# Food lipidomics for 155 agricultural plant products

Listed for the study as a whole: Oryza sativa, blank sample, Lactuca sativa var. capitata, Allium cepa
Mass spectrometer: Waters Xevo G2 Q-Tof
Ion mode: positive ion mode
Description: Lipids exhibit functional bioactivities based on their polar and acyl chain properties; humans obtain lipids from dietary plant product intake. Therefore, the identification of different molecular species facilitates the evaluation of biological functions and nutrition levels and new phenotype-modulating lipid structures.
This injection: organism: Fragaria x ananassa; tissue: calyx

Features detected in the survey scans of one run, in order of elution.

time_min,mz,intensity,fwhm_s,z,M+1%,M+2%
10.23,1192.999,3.8e2,2,-,-,-
10.24,790.767,4.4e2,4,-,-,-
10.24,1001.918,3.5e2,2,-,-,-
10.24,872.842,8.7e2,2,-,-,-
10.24,111.091,7.7e2,3,-,-,-
10.24,149.021,5.8e2,2,-,-,-
10.24,1076.945,5.5e2,1,-,-,-
10.24,934.882,5.1e2,1,-,-,-
10.25,1090.920,1.0e3,3,-,-,-
10.25,149.024,8.5e2,3,-,-,-
10.25,114.086,4.0e2,1,-,-,-
10.25,169.132,8.8e2,18,-,-,-
10.25,1573.417,6.2e2,3,1,80,-
10.25,125.108,5.6e2,1,-,-,-
10.25,936.889,3.5e2,6,-,-,-
10.26,409.384,9.5e2,4,-,-,-
10.26,147.930,8.9e2,7,-,-,-
10.26,1051.931,7.8e2,2,-,-,-
10.26,795.792,4.1e2,4,-,-,-
10.26,871.565,1.4e3,3,-,-,-
10.26,1573.445,4.9e2,4,1,100,-
10.26,427.364,4.6e2,1,-,-,-
10.27,860.828,7.4e2,2,-,-,-
10.28,1574.413,5.6e2,2,-,-,-
10.28,913.857,5.0e2,2,-,-,-
10.28,934.900,4.6e2,3,-,-,-
10.28,251.184,4.2e2,2,-,-,-
10.28,427.385,3.9e2,3,-,-,-
10.28,927.856,3.6e2,2,-,-,-
10.28,169.135,7.8e2,3,-,-,-
10.28,1091.982,4.7e2,2,-,-,-
10.28,1162.980,4.0e2,1,-,-,-
10.29,909.852,4.6e2,2,-,-,-
10.29,747.608,4.3e2,3,-,-,-
10.29,1120.933,4.4e2,4,-,-,-
10.29,155.120,3.4e2,3,-,-,-
10.29,190.958,8.7e2,3,-,-,-
10.29,338.338,6.9e2,1,-,-,-
10.29,183.153,6.2e2,2,-,-,-
10.29,1575.425,5.6e2,4,-,-,-
